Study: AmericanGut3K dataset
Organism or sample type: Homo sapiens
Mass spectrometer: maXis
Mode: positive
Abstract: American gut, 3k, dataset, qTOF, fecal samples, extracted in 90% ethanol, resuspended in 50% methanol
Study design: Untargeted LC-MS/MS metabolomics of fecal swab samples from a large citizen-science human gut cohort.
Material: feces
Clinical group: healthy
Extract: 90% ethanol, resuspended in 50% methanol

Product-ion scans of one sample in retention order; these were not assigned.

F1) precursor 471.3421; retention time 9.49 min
major, >30% at m/z 471.3381.
moderate, 5-30% at m/z 469.3878, 104.9942.
minor, <5% at m/z 469.4426, 469.3593, 469.3074, 468.4734, 468.3916, 468.3478, 468.2847, 451.3708, 423.3545, 411.3247, 406.2429, 361.2328, 357.2400, 353.8418, 316.2531, 302.9586, 217.1780, 206.1164, 190.8698, 177.1103, 115.0722, 109.1071, 104.9759, 101.0595, 89.0588.

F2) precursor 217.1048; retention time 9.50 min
major, >30% at m/z 217.1045.
moderate, 5-30% at m/z 216.0905.

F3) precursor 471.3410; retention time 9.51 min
major, >30% at m/z 471.3380.
moderate, 5-30% at m/z 433.8576, 104.9929.
minor, <5% at m/z 469.3690, 468.3728, 468.3299, 466.8441, 451.3395, 440.3795, 435.3416, 433.4468, 425.3275, 424.3316, 413.1811, 397.2973, 356.4356, 355.2747, 353.2664, 344.2848, 307.1520, 303.1072, 274.2721, 236.1861, 229.2001, 188.0735, 184.9794, 133.0872, 99.1188.

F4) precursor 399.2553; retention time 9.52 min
major, >30% at m/z 399.2526, 299.1601, 199.0751.
moderate, 5-30% at m/z 397.4201, 397.3276, 397.3076, 275.0483, 255.1405, 243.1001, 101.0962, 98.9841, 84.0926, 83.0869.
minor, <5% at m/z 397.2590, 396.4615, 358.9822, 327.2066, 300.1579, 300.0984, 102.1001.

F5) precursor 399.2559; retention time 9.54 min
major, >30% at m/z 299.1618, 199.0718, 101.0958.
moderate, 5-30% at m/z 397.4165, 397.3275, 397.2525, 397.2040, 300.1664, 200.0790, 168.8507, 143.0084, 125.0617.
minor, <5% at m/z 299.1069, 255.1625, 227.1087.

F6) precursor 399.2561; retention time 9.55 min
major, >30% at m/z 399.2589, 299.1633, 199.0728.
moderate, 5-30% at m/z 397.2580, 357.3442, 357.1993, 353.2262, 339.1554, 300.1605, 275.2451, 200.0740, 199.0135, 184.8992, 163.1259, 101.0952, 98.9841, 90.9749.
minor, <5% at m/z 397.4338, 379.3136, 311.1484, 299.0764, 199.0366, 155.1473, 107.9651.

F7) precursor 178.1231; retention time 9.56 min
major, >30% at m/z 178.1201.
moderate, 5-30% at m/z 119.0456.

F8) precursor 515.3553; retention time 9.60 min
major, >30% at m/z 515.3579.
moderate, 5-30% at m/z 513.5115, 513.4253, 512.4987, 512.3734, 507.8430, 498.0805, 494.4832, 494.4101, 432.3759, 283.2649, 266.2794, 256.2715, 222.9585, 213.2183, 190.9047, 177.1146, 176.0421, 137.1272, 133.0896, 124.9353, 121.1024, 87.0469.
minor, <5% at m/z 513.2804, 513.1860, 496.3086, 479.3246, 365.3491, 223.0972, 221.1349.

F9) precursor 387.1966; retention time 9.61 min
major, >30% at m/z 387.2011, 385.2945, 385.2550.
moderate, 5-30% at m/z 371.2221, 367.2657, 364.2792, 349.1872, 341.1866, 287.0693, 271.0065, 233.1479, 225.0389, 220.8639, 216.1233, 213.1478, 195.1212, 177.1638, 173.0165, 169.0814, 142.1227, 119.0843, 83.0886.

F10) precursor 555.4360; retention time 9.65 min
major, >30% at m/z 555.4362.
moderate, 5-30% at m/z 553.3450, 553.2776, 539.4238, 330.2635, 157.1209, 95.0857, 87.0438.
minor, <5% at m/z 553.6405, 552.1482, 551.6387, 536.5085, 530.3430, 507.4087, 482.8191, 371.2083, 371.0938, 349.2445, 333.2254, 303.2324, 299.0569, 295.6948, 293.1588, 285.0065, 275.0627, 272.2657, 263.1806, 261.1707, 239.1524, 225.7882, 203.1281, 179.8727, 145.0867, 111.1143, 93.0562, 81.0709.

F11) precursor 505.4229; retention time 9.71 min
major, >30% at m/z 505.4259.
moderate, 5-30% at m/z 503.2852.
minor, <5% at m/z 503.3652, 502.4111, 491.8406, 489.2711, 488.8640, 458.2875, 457.2808, 440.0692, 429.2439, 419.8127, 403.8362, 373.1670, 373.0259, 371.1533, 319.7976, 308.1322, 305.2393, 290.8014, 284.0538, 283.2585, 282.2719, 254.2449, 224.1724, 223.1404, 220.8833, 219.1149, 183.2177, 183.1743, 117.0851.

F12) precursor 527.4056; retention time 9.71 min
major, >30% at m/z 527.4057, 327.2276.
moderate, 5-30% at m/z 525.4363, 525.3068, 525.2678, 484.9752, 457.3494, 371.2498, 328.2378, 245.1507, 177.1156, 166.0940.
minor, <5% at m/z 525.5980, 524.1319, 510.4068, 482.3174, 473.3386, 440.3987, 405.2292, 405.1848, 391.8547, 381.3342, 329.2353, 297.2643, 283.2853, 227.2026, 223.0964, 203.1581.

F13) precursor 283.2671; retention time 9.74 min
major, >30% at m/z 265.2595, 261.8907, 259.8984, 226.9013, 209.2005, 204.1924, 164.1157, 95.0469, 93.0684.

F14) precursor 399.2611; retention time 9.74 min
major, >30% at m/z 299.1609, 199.0735.
moderate, 5-30% at m/z 359.8075, 300.1668, 244.1077, 225.0917, 199.0486, 101.1002, 80.9510.
minor, <5% at m/z 397.4164, 379.3252, 286.0335, 229.1945, 148.9376, 83.0880.

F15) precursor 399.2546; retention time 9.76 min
major, >30% at m/z 399.2516, 299.1595, 199.0735, 101.0950.
moderate, 5-30% at m/z 355.1862, 353.2217, 300.1661, 243.0956, 232.9893, 225.0891, 200.0714, 190.8982, 183.0609, 173.1052, 161.1621, 143.0122, 134.9807, 133.0880, 98.9855, 83.0826, 82.9463, 80.9481.
minor, <5% at m/z 397.0993, 331.0202, 177.1270.

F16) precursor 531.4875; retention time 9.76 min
major, >30% at m/z 531.4910.
moderate, 5-30% at m/z 529.4152, 528.4047, 525.2871, 426.3294, 367.3051, 226.9503, 80.9460.
minor, <5% at m/z 529.3540, 528.3584, 515.2550, 487.3009, 469.3656, 421.2313, 399.8224, 389.2834, 371.1607, 362.1473, 320.0371, 319.1844, 307.2794, 287.2327, 280.8622, 269.1366, 245.1492, 187.1065, 176.9178, 173.1318, 109.0949, 103.0490, 82.9432.

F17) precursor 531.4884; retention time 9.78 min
major, >30% at m/z 531.4883.
moderate, 5-30% at m/z 529.3670, 528.4010, 337.1601, 331.1840, 307.1278, 229.2159, 218.9151, 165.0973, 153.0567, 133.0981, 101.0428, 100.0830, 89.0585, 87.0459.
minor, <5% at m/z 529.5265, 529.3976, 528.7410, 512.3265, 498.1065, 489.4312, 487.2006, 453.2779, 449.3500, 437.2271, 415.1842, 406.3239, 385.1463, 311.2902, 293.1032, 236.0576, 230.8699, 204.0593, 203.1309, 197.1471, 135.0904.

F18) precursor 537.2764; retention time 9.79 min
major, >30% at m/z 537.2795, 479.3247, 282.2819.
moderate, 5-30% at m/z 535.3434, 535.2662, 523.4093, 523.3823, 510.9066, 494.0970, 489.8208, 482.3373, 480.3526, 480.3222, 473.0972, 469.3344, 416.2427, 397.2888, 388.9859, 312.1390, 299.3137, 284.2770, 283.2875, 279.1317, 276.0739, 270.3211, 267.2704, 265.2409, 260.1712, 256.2655, 195.0006, 184.9238, 165.0939, 163.0025, 142.9469, 136.1098, 101.0725.

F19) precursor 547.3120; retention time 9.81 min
major, >30% at m/z 479.3235.
moderate, 5-30% at m/z 547.3065, 545.4164, 545.3811, 545.1939, 544.3737, 544.3017, 511.1988, 486.3577, 481.3253, 480.3301, 451.4123, 377.1779, 313.1308, 298.3449, 258.8867, 216.9205, 147.0782, 124.9379, 97.1042, 88.0465.
minor, <5% at m/z 534.9020, 482.9976, 479.7223, 478.7458, 471.8849, 452.0976, 356.2629, 311.1328, 257.8882, 244.9945, 87.0438.

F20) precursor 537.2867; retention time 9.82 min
major, >30% at m/z 480.3260, 479.3259, 282.2794.
moderate, 5-30% at m/z 535.3301, 534.5510, 521.4421, 493.8326, 492.5608, 483.8957, 479.2540, 472.9628, 437.3858, 431.1975, 417.2305, 404.1377, 382.1072, 379.1719, 345.1557, 311.1487, 299.3074, 289.0252, 284.2931, 283.2784, 271.0476, 270.3116, 256.2782, 217.9228, 157.1243, 155.0868, 133.0875, 124.9363, 87.0410.
minor, <5% at m/z 480.9885, 421.2293, 154.9927, 124.0888.

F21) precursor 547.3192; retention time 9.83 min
major, >30% at m/z 479.3245.
moderate, 5-30% at m/z 547.3159, 545.4016, 480.3295, 383.0499, 311.1336, 298.3445, 158.0411.
minor, <5% at m/z 521.3028, 481.3420, 124.9368, 90.9778.

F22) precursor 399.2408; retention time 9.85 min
major, >30% at m/z 399.2429, 299.1623, 199.0741.
moderate, 5-30% at m/z 397.3307, 378.9883, 357.1230, 311.3002, 311.2672, 300.1645, 299.2112, 245.2338, 245.1115, 243.1054, 199.0401, 196.0800, 149.1281, 124.9958, 101.0961, 98.9822.
minor, <5% at m/z 397.1140, 379.0729, 228.8733, 226.0875, 142.1234, 124.9378, 99.1176, 83.0876.

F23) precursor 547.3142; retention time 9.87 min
major, >30% at m/z 480.3204, 479.3262.
moderate, 5-30% at m/z 545.4174, 545.3553, 510.3116, 501.2552, 481.3267, 421.2304, 412.9510, 408.2151, 400.3300, 378.8730, 363.3128, 359.1436, 333.1357, 311.1349, 309.3275, 298.3495, 297.1706, 291.2411, 282.2871, 273.0241, 246.1084, 217.9213, 209.1143, 206.1407, 203.1765, 119.0065, 114.0907, 89.0615.
minor, <5% at m/z 530.3696, 484.3964, 405.2440, 312.1237, 215.1255.

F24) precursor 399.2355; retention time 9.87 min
major, >30% at m/z 299.1606, 199.0707.
moderate, 5-30% at m/z 397.4278, 310.3124, 308.2939, 300.1758, 208.9044, 101.0927.
minor, <5% at m/z 397.2910, 397.1960, 352.3534, 307.1328, 225.0896, 200.0741.

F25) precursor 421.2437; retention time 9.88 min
major, >30% at m/z 321.1444, 146.9832.
moderate, 5-30% at m/z 419.2809, 419.2497, 419.2190, 419.0898, 412.2478, 377.3269, 377.2231, 365.0138, 363.2174, 358.0395, 327.1048, 323.1431, 322.1477, 251.2052, 249.0452, 241.1751, 223.1214, 222.1064, 222.0598, 221.0580, 203.0437, 195.1259, 192.9040, 184.9878, 182.9832, 179.0837, 178.1261, 177.1114, 154.9833, 152.0666, 146.9528, 133.0845, 90.9750, 82.9438.

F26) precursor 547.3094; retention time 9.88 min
major, >30% at m/z 479.3213.
moderate, 5-30% at m/z 547.3141, 545.4005, 480.3225, 298.3456, 296.3333, 218.9247, 87.0410.
minor, <5% at m/z 522.8856, 513.4694, 485.8524, 479.3974, 400.3887, 316.9988, 245.1356, 191.0272.

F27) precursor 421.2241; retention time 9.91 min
major, >30% at m/z 321.1425, 195.1185, 146.9814.
moderate, 5-30% at m/z 419.4202, 419.2750, 419.2163, 387.2290, 378.3184, 377.3271, 375.1474, 352.8003, 254.8893, 254.8214, 239.1510, 223.1205, 221.1380, 221.0535, 218.9136, 203.0509, 192.0767, 164.9928, 148.9893, 134.9992, 118.0871, 108.0443, 99.1215, 89.0610, 80.9469.
minor, <5% at m/z 331.1776, 197.0838.

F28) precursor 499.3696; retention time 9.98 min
major, >30% at m/z 499.3724, 457.3456, 101.0717.
moderate, 5-30% at m/z 497.3944, 497.3462, 481.3247, 479.3951, 476.3862, 460.3427, 458.3363, 457.2823, 452.9213, 437.1957, 412.3229, 411.3153, 400.2519, 383.1045, 378.2049, 361.2995, 332.9769, 332.8766, 324.9384, 317.1712, 299.1649, 264.0550, 261.1710, 231.0671, 221.1333, 199.0948, 145.0818, 104.9920, 89.0550, 87.0426.
minor, <5% at m/z 284.1817, 233.1704, 88.0481.

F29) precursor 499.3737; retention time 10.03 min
major, >30% at m/z 499.3694, 457.3364, 87.0424.
moderate, 5-30% at m/z 497.2771, 496.3575, 496.3164, 496.2633, 496.0325, 480.3918, 458.3474, 458.2903, 452.3642, 324.2667, 320.1754, 319.2103, 281.1805, 241.0444, 231.1529, 203.1267, 200.0793, 177.1096, 173.0807, 160.9157, 148.9379, 138.9524, 133.0279, 104.9934, 103.1292, 101.0698.
minor, <5% at m/z 497.1801, 461.2388, 369.2263, 363.7732, 294.9759, 286.2138, 158.9600.

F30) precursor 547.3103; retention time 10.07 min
major, >30% at m/z 547.3122, 480.3284, 479.3243.
moderate, 5-30% at m/z 545.5175, 545.4173, 545.3652, 545.2979, 545.0530, 544.3965, 524.2805, 480.2437, 465.2308, 441.5307, 381.1838, 371.9341, 362.2196, 327.2588, 298.3483, 283.0311, 281.2803, 264.2694, 241.1139, 234.2195, 208.9155, 191.9140, 157.1230, 124.9383, 90.9786, 87.0451.
minor, <5% at m/z 529.3721, 526.4223, 479.8883, 257.8952, 211.0995, 173.1289, 167.1046.
